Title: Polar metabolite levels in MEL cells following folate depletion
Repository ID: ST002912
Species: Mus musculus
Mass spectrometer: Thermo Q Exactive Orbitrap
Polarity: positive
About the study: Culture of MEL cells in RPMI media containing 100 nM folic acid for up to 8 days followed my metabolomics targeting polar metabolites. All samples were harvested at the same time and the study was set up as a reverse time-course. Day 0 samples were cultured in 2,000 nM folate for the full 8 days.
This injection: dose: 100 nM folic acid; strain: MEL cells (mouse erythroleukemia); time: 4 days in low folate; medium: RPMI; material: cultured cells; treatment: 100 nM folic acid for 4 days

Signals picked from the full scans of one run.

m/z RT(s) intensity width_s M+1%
663.453 138 1.3e5 220 -
174.112 138 1.2e5 26 -
340.268 138 6.3e4 7 -
247.166 139 1.7e5 16 -
318.300 139 1.7e5 26 -
842.660 139 1.2e5 10 -
740.556 139 1.0e5 23 -
675.542 139 9.6e4 10 -
136.062 139 7.0e4 7 -
528.258 139 7.0e4 4 -
256.156 139 6.8e4 7 -
399.347 139 6.7e4 4 -
799.542 139 6.4e4 6 -
177.112 141 2.8e5 15 -
125.107 141 1.2e5 13 -
318.157 141 6.8e4 7 -
213.153 142 1.4e5 15 -
115.095 142 1.4e5 12 -
195.115 142 1.3e5 7 -
152.128 142 9.5e4 7 -
421.335 142 7.9e4 4 -
112.076 142 6.9e4 7 -
538.520 142 5.5e4 4 -
339.180 144 8.7e4 22 -
254.175 144 6.7e4 4 -
251.981 144 5.9e4 7 -
370.222 144 5.5e4 4 -
787.662 145 1.0e5 16 -
160.153 145 7.5e4 12 -
204.087 145 6.2e4 6 -
796.581 145 6.1e4 6 -
312.362 145 5.8e4 35 -
84.507 147 3.8e5 28 -
160.076 147 3.5e5 13 -
183.092 147 1.4e5 15 -
721.555 147 9.6e4 10 -
364.342 147 9.3e4 6 -
288.112 147 8.9e4 77 -
260.149 147 8.5e4 6 -
818.604 147 8.3e4 6 -
